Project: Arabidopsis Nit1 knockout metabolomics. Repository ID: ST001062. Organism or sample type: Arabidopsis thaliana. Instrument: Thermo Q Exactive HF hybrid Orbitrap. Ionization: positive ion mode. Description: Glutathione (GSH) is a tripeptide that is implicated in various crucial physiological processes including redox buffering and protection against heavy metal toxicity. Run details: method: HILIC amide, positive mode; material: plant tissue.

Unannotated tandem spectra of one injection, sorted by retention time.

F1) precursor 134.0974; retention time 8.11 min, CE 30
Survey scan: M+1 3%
m/z (Th)	rel. int.
88.0919	100
134.0974	47
71.9125	1

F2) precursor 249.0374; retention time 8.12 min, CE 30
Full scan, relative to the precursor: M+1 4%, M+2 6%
m/z (Th)	rel. int.
249.0373	100
196.0613	48
231.1330	19
213.0889	19
164.0300	16
55.9626	8

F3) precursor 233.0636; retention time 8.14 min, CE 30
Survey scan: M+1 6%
m/z (Th)	rel. int.
233.0638	100
146.0603	28
88.0394	3

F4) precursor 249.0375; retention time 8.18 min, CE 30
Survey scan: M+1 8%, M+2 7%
m/z (Th)	rel. int.
249.0361	100
196.0603	45
164.0292	40
130.0501	15
213.0874	13
214.8068	13
221.0462	11
224.1125	10

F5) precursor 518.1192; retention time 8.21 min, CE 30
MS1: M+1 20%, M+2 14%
m/z (Th)	rel. int.
146.0637	100
518.1191	33
90.0009	2
55.0546	2
159.0657	1

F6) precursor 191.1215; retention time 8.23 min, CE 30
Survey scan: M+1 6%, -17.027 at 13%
m/z (Th)	rel. int.
146.0633	100
174.1345	20
133.0412	20

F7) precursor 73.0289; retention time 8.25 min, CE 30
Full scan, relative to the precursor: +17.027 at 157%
m/z (Th)	rel. int.
56.0580	100
55.0548	22
52.7896	21

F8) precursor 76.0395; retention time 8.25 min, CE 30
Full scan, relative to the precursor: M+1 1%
m/z (Th)	rel. int.
76.0394	100
58.0656	4

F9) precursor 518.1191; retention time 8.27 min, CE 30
m/z (Th)	rel. int.
146.0637	100
518.1204	8
90.0007	3
55.0548	2
159.0657	2

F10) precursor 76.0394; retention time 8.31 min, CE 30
m/z (Th)	rel. int.
76.0395	100
50.8890	5

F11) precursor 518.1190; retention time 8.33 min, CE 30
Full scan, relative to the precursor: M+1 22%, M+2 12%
m/z (Th)	rel. int.
146.0636	100
518.1183	2
90.0010	2
55.0546	1

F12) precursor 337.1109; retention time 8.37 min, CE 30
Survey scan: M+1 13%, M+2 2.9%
m/z (Th)	rel. int.
337.1107	100
337.2065	1
337.0145	1
337.0343	1
337.1866	1

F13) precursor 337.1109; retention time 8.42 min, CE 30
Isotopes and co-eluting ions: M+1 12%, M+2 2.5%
m/z (Th)	rel. int.
337.1107	100
216.1585	1

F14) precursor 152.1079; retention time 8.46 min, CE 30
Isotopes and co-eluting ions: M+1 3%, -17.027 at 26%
m/z (Th)	rel. int.
135.0814	100
88.0696	38
89.0759	35
134.0751	16
152.1079	12
87.0634	12
106.1025	9
107.0864	3

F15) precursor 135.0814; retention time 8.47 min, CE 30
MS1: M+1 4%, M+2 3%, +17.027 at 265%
m/z (Th)	rel. int.
89.0759	100
135.0815	46
88.0697	23
90.0600	7
107.0864	4
87.0632	3
89.0538	2
61.0812	1

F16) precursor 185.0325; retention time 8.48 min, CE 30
m/z (Th)	rel. int.
87.0998	100
124.9999	47
126.0033	24
117.9799	18
61.0843	18
149.0710	9
132.9668	8
160.0279	7
161.9696	7
60.0810	6
114.9565	5
167.0826	5
167.0230	5
142.0190	5

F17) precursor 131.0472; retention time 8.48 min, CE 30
m/z (Th)	rel. int.
85.0478	100
84.0446	29
86.0320	6
103.0586	3

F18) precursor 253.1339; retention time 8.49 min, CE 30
m/z (Th)	rel. int.
215.9961	100
215.9754	21
58.9687	20
153.1987	20
117.0417	19
96.0841	18

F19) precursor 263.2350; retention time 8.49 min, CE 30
m/z (Th)	rel. int.
130.0501	100
218.5246	43
218.5030	26
122.2343	19
109.7222	18
188.7311	18
86.5791	17

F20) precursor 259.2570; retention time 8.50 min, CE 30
m/z (Th)	rel. int.
105.1106	100
104.1072	68
125.0001	11
185.0772	8
87.0999	6
184.0736	5
86.0966	4
126.0034	3
60.0812	2
61.0845	1

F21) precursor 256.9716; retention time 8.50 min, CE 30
m/z (Th)	rel. int.
214.5313	100
214.5075	76
73.7377	38
63.9066	33
64.3606	32

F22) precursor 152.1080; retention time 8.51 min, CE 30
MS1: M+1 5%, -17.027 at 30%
m/z (Th)	rel. int.
135.0814	100
88.0697	34
89.0760	32
134.0750	15
152.1081	12
87.0634	10
106.1026	8
107.0866	3

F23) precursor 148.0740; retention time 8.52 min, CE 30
m/z (Th)	rel. int.
131.0538	100
85.0479	92
84.0448	29
102.0743	5
102.0672	3

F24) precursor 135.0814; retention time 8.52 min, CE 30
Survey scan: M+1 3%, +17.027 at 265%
m/z (Th)	rel. int.
89.0760	100
135.0815	45
88.0697	22
90.0602	7
107.0867	5
87.0636	4
61.0809	1

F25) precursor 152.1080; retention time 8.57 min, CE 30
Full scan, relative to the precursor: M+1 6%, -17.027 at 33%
m/z (Th)	rel. int.
135.0814	100
88.0697	39
89.0759	35
134.0748	15
152.1080	13
87.0634	12
106.1025	8
107.0865	4
133.0687	1

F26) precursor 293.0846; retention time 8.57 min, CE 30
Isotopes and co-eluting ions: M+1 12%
m/z (Th)	rel. int.
293.0845	100
73.2676	1

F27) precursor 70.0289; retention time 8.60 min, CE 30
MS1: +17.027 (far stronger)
m/z (Th)	rel. int.
70.0289	100
53.0026	2

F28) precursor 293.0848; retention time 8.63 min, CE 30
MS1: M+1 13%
m/z (Th)	rel. int.
293.0847	100
214.0244	1

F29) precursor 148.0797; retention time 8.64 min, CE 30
m/z (Th)	rel. int.
84.0446	100
102.0552	34
130.0500	28
56.0499	3

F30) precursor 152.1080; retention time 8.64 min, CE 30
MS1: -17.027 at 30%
m/z (Th)	rel. int.
135.0814	100
89.0759	38
134.0736	37
88.0695	36
106.0773	23
87.0607	15
152.1074	12
87.0629	12
106.1025	8
86.0579	6
105.0744	6
107.0863	3
84.0442	1

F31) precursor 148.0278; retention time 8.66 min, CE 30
m/z (Th)	rel. int.
84.0446	100
102.0551	37
130.0501	28
116.9889	1

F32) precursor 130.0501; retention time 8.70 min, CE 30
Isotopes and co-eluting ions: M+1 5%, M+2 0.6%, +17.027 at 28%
m/z (Th)	rel. int.
84.0446	100
130.0502	18

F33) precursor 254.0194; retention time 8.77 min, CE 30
m/z (Th)	rel. int.
254.0193	100
210.9767	32
125.8999	5
239.0714	5

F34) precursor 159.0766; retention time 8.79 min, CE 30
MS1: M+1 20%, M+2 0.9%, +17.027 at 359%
m/z (Th)	rel. int.
70.0653	100
113.0711	90
159.0765	36
114.0551	20
96.0525	16
142.0042	11
115.0868	11
106.0481	7
141.0662	4
116.0709	4
54.0423	3
86.0602	3
95.0492	3
53.0390	3

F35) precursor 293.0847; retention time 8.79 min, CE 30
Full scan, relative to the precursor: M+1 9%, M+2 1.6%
m/z (Th)	rel. int.
293.0845	100
118.0683	1
119.0720	1

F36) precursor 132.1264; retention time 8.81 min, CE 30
m/z (Th)	rel. int.
73.0843	100
72.0810	54
60.0560	49
115.1065	37
61.0592	10
61.0531	10
98.0796	5
114.1026	1
82.0398	1

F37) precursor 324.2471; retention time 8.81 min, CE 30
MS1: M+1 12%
m/z (Th)	rel. int.
131.1293	100
72.0809	10
60.0559	9
114.1027	8

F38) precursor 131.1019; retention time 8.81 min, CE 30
m/z (Th)	rel. int.
72.0809	100
60.0559	42
114.1027	30
97.0762	6

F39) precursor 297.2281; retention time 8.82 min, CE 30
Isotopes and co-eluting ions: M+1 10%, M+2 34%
m/z (Th)	rel. int.
131.1293	100
72.0809	8
60.0560	7
114.1028	7

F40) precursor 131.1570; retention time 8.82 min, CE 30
m/z (Th)	rel. int.
72.0809	100
60.0559	39
114.1027	31
97.0762	6

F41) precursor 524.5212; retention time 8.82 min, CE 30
m/z (Th)	rel. int.
131.1293	100
220.9526	33
72.7273	24
80.5818	22
56.2725	22
78.4725	22
51.4029	21

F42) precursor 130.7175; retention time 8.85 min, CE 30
m/z (Th)	rel. int.
72.0809	100
60.0559	42
114.1028	29
97.0759	5

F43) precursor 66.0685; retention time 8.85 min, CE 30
m/z (Th)	rel. int.
55.0546	100
60.0559	17
63.4256	12
64.0584	11

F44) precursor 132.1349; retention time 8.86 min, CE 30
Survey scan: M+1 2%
m/z (Th)	rel. int.
73.0842	100
72.0810	50
60.0559	44
115.1065	36
132.1340	20
61.0529	9
98.0794	8
61.0592	7

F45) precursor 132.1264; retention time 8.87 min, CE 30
m/z (Th)	rel. int.
73.0842	100
72.0809	50
60.0559	38
115.1065	36
61.0592	11
61.0530	10
98.0796	3
100.0241	2

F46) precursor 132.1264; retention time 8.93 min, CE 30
m/z (Th)	rel. int.
73.0842	100
72.0810	49
60.0559	43
115.1067	36
61.0591	12
61.0108	12
61.0530	10
98.0795	7
86.0964	2
114.1029	2
91.1251	2

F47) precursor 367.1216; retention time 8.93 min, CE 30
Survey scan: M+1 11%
m/z (Th)	rel. int.
367.1212	100
91.7759	1

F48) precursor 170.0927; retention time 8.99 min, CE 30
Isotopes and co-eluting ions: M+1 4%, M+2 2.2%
m/z (Th)	rel. int.
124.0872	100
170.0942	53
72.0810	28
109.0762	13
97.1013	10
125.0963	10
107.0858	7
83.0855	6
142.1228	4
135.0806	3
55.0545	3
124.1124	3
79.0543	2
67.0546	2

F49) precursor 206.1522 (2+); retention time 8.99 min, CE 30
m/z (Th)	rel. int.
206.1523	100
241.1550	6
84.0809	5
184.1570	3
58.0655	2
60.0810	1
51.5360	1
143.1546	1
128.1074	1
183.1510	1

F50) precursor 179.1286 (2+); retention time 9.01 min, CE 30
m/z (Th)	rel. int.
76.0217	100
84.0809	74
179.1286	51
228.1710	47
162.0221	37
147.6125	35
229.1545	33
116.0166	30
144.0117	20
340.2238	17
85.0650	16
152.0707	16
67.0545	11
58.9953	8

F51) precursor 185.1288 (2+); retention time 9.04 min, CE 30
m/z (Th)	rel. int.
84.0809	100
185.1287	94
240.1710	68
241.1544	55
153.6126	40
352.2235	32
85.0649	20
58.0655	18
67.0544	13
98.0784	10
195.1495	7
128.1068	6
176.1230	5
266.1866	5

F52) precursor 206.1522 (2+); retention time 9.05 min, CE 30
m/z (Th)	rel. int.
206.1522	100
84.0810	5
241.1551	4
184.1573	3
58.0654	2
60.0811	1
215.5866	1
51.5360	1
51.5390	1
138.0916	1

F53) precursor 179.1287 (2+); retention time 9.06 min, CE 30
m/z (Th)	rel. int.
84.0809	100
179.1287	71
228.1711	61
147.6126	49
229.1546	48
340.2235	23
85.0650	23
152.0708	22
67.0545	15
92.0783	12
70.0653	8
169.0976	8
142.0864	7
183.1498	7

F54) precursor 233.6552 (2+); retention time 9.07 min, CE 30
m/z (Th)	rel. int.
70.0653	100
233.6552	99
116.0708	50
351.2398	42
369.2500	34
240.1710	20
306.2185	20
225.1417	18
84.0810	13
334.2124	11
173.1403	10
153.6120	7
58.0654	7
170.1176	6

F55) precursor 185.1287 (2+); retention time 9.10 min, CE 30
m/z (Th)	rel. int.
84.0809	100
185.1288	89
240.1710	63
241.1544	54
153.6127	40
352.2234	30
85.0649	21
58.0655	19
67.0544	12
98.0782	10
117.9798	7
176.1238	6
154.1139	6
195.1490	6

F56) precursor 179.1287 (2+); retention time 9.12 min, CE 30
m/z (Th)	rel. int.
84.0809	100
179.1287	73
228.1711	67
229.1548	52
76.0217	51
147.6127	42
340.2234	26
85.0650	25
152.0708	24
162.0223	18
67.0546	15
116.0166	12
70.0654	10
144.0118	10

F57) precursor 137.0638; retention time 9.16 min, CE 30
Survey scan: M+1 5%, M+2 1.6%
m/z (Th)	rel. int.
91.0583	100
75.0301	90
76.0362	20
137.0635	8
119.0530	8

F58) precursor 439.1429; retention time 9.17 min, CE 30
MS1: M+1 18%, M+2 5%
m/z (Th)	rel. int.
439.1423	100
277.0896	20

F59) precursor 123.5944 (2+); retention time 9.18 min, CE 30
m/z (Th)	rel. int.
78.0627	100
229.1550	87
183.1494	66
117.1024	53
155.1183	24
92.0783	22
67.0545	20
58.0655	12
123.5942	12
230.1588	9
97.0524	9
78.5643	8
59.0735	8
95.0492	8

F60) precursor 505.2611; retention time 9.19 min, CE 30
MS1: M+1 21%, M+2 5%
m/z (Th)	rel. int.
89.1074	100
72.0809	89
